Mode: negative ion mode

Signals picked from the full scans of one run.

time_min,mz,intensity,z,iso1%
0.36,206.978,2.2e1,-,-
0.36,156.901,5.1e0,-,-
0.36,344.877,3.9e0,-,-
0.36,170.871,3.0e0,-,-
0.36,134.871,6.6e0,-,-
0.37,210.950,6.1e0,-,-
0.37,151.922,3.0e0,-,-
0.38,162.991,1.4e1,-,-
0.39,162.980,1.7e1,-,-
0.40,117.937,6.1e0,-,-
0.42,190.928,1.6e1,-,-
0.42,136.910,7.1e0,-,-
0.43,162.987,2.0e1,-,-
0.43,134.987,1.4e1,-,-
0.43,100.935,4.1e0,-,-
0.44,103.921,1.4e1,-,-
0.46,173.873,1.5e1,-,-
0.47,165.902,4.1e0,-,-
0.47,135.904,2.0e0,-,-
0.48,183.019,1.4e1,-,-
0.52,206.980,2.0e1,-,-
0.52,117.937,3.0e0,-,-
0.53,134.865,3.0e0,-,-
0.54,190.931,1.7e1,-,-
0.54,105.938,7.1e0,-,-
0.55,210.955,7.1e0,-,-
0.55,112.986,3.0e0,-,-
0.57,146.891,6.1e0,-,-
0.57,128.890,2.0e0,-,-
0.59,138.015,3.0e0,-,-
0.60,116.931,2.1e1,-,-
0.60,134.989,1.5e1,-,-
0.62,118.943,5.1e0,-,-
0.62,469.792,4.1e0,-,-
0.62,115.925,2.0e0,-,-
0.63,178.977,1.1e1,-,-
0.63,136.860,3.0e0,-,-
0.63,275.033,2.0e0,-,-
0.65,146.939,2.0e1,-,-
0.65,118.995,1.1e1,-,-
0.65,101.943,3.0e0,-,-
0.66,206.976,2.3e1,-,-
0.66,162.897,5.3e0,-,-
0.67,162.987,2.0e1,-,-
0.67,116.929,1.0e1,-,-
0.70,187.925,1.3e1,-,-
0.71,859.846,2.9e1,-,-
0.71,118.966,1.6e1,-,-
0.71,278.922,1.4e1,-,-
0.71,202.966,7.1e0,-,-
0.72,647.860,3.2e1,-,-
0.73,534.882,4.1e1,-,-
0.73,419.912,2.2e1,-,-
0.73,777.820,1.6e1,-,-
0.73,262.935,8.5e0,-,-
0.74,244.962,4.4e1,1,28
0.86,124.986,3.8e1,-,-
0.86,199.916,1.7e1,-,-
0.87,102.056,4.4e1,-,-
0.88,105.022,1.2e1,-,-
0.89,394.959,2.1e1,-,-
0.90,360.724,3.6e1,-,-
0.90,299.032,2.0e1,-,-
0.91,700.986,4.2e1,-,-
0.91,362.721,3.5e1,-,-
0.92,370.817,2.3e1,-,-
0.95,117.022,3.7e1,-,-
0.95,101.024,3.3e1,-,-
0.95,761.073,3.3e1,-,-
0.96,620.028,4.3e1,-,-
0.96,1459.274,3.6e1,-,-
0.96,742.079,3.5e1,-,-
0.96,477.033,4.2e1,-,-
0.96,333.066,3.8e1,-,-
0.96,589.961,3.1e1,-,-
0.96,165.909,3.0e1,-,-
0.99,713.925,3.2e1,-,-
0.99,234.889,3.0e1,-,-
0.99,617.963,2.0e1,-,-
1.00,748.891,3.2e1,-,-
1.00,643.161,2.7e1,-,-
1.01,701.964,1.3e1,-,-
1.01,504.748,3.2e1,-,-
1.01,567.051,2.7e1,-,-
1.01,627.915,1.9e1,-,-
1.02,560.015,2.1e1,-,-
1.02,384.789,2.0e1,-,-
1.02,861.804,8.8e0,-,-
1.03,406.776,2.9e1,-,-
1.03,230.856,1.1e1,-,-
1.04,342.116,4.4e1,-,-
1.04,561.009,1.3e1,-,-
1.04,252.850,1.0e1,-,-
1.05,173.010,3.2e1,-,-
1.05,422.031,2.5e1,-,-
1.05,627.907,1.5e1,-,-
1.05,116.929,1.2e1,-,-
1.06,270.849,1.8e1,-,-
1.07,422.739,1.0e1,-,-
1.07,179.061,2.8e1,-,-
1.07,322.868,2.4e1,-,-
1.07,524.957,1.9e1,-,-
1.07,383.772,1.9e1,-,-
1.08,149.044,1.2e1,-,-
1.08,101.026,7.1e0,-,-
1.09,391.042,2.4e1,-,-
1.09,400.938,8.2e0,-,-
1.10,112.990,1.8e1,-,-
1.11,134.868,1.2e1,-,-
1.12,337.074,1.2e1,-,-
1.12,239.910,1.1e1,-,-
1.12,145.014,1.3e1,-,-
1.13,277.868,9.1e0,-,-
1.14,560.022,2.3e1,-,-
1.14,611.142,1.0e1,-,-
1.16,604.066,1.5e1,-,-
1.17,137.010,3.8e1,-,-
1.18,436.049,3.8e1,-,-
1.18,535.049,1.9e1,-,-
1.18,328.067,8.0e0,-,-
1.19,457.965,2.7e1,-,-
1.19,281.089,8.1e0,-,-
1.20,399.938,2.2e1,-,-
1.20,397.943,9.1e0,-,-
1.21,341.108,4.2e1,-,-
1.21,666.084,1.5e1,-,-
1.21,274.992,1.1e1,-,-
1.21,163.066,6.1e0,-,-
1.22,254.081,3.7e1,-,-
1.22,288.073,2.2e1,-,-
1.22,143.048,2.2e1,-,-
1.22,111.007,9.1e0,-,-
1.23,493.958,4.2e1,-,-
1.23,128.034,2.1e1,-,-
1.23,417.953,1.8e1,-,-
1.23,341.113,3.6e1,-,-
1.23,134.871,9.1e0,-,-
1.23,771.065,7.1e0,-,-
1.24,494.925,1.8e1,-,-
1.24,160.009,1.1e1,-,-
1.24,572.043,6.1e0,-,-
1.25,128.039,2.1e1,-,-
1.25,703.081,1.9e1,1,68
1.25,116.929,1.5e1,-,-
1.25,525.979,1.2e1,-,-
1.25,458.966,1.0e1,-,-
1.26,452.036,3.3e1,-,-
1.26,332.013,1.3e1,-,-
1.26,659.882,1.1e1,-,-
1.27,143.001,2.6e1,-,-
1.27,290.985,1.1e1,-,-
1.28,457.974,3.0e1,-,-
1.29,489.003,1.2e1,-,-
1.29,119.037,7.1e0,-,-
1.29,743.044,7.1e0,-,-
1.29,129.020,5.8e0,-,-
1.29,362.863,4.1e0,-,-
1.30,307.081,3.1e1,-,-
1.31,179.048,2.4e1,-,-
1.31,135.975,1.0e1,-,-
1.32,346.057,4.2e1,-,-
1.32,643.184,4.1e1,-,-
1.32,308.079,1.7e1,-,-
1.33,733.078,2.7e1,-,-
1.33,477.982,1.0e1,-,-
1.34,116.933,1.7e1,-,-
1.34,905.933,4.1e0,-,-
1.34,777.078,1.3e1,-,-
1.34,488.967,1.3e1,-,-
1.34,410.955,1.0e1,-,-
1.34,459.962,1.0e1,-,-
1.35,690.037,2.4e1,-,-
1.35,789.027,1.9e1,-,-
1.35,651.115,6.1e0,-,-
1.36,803.005,1.0e1,-,-
1.37,248.852,3.5e1,-,-
1.37,1056.172,2.9e1,-,-
1.37,611.150,1.7e1,-,-
1.37,1182.019,1.4e1,-,-
1.38,161.987,3.9e1,-,-
1.38,274.992,3.8e1,-,-
1.38,345.914,2.6e1,-,-
1.38,689.084,2.0e1,-,-
1.38,116.018,1.5e1,-,-
1.39,799.993,3.7e1,-,-
1.39,290.992,2.3e1,-,-
1.39,508.906,1.8e1,-,-
1.39,494.945,1.2e1,-,-
1.39,168.891,9.1e0,-,-
1.39,1100.052,7.0e0,-,-
1.40,455.988,2.0e1,-,-
1.40,227.021,1.6e1,-,-
1.40,607.909,1.5e1,-,-
1.40,466.060,3.5e1,-,-
1.40,332.015,1.8e1,-,-
1.40,1057.161,9.1e0,-,-
1.40,722.030,9.1e0,-,-
1.41,400.002,1.3e1,-,-
1.41,1102.070,7.1e0,-,-
1.41,953.922,6.1e0,-,-
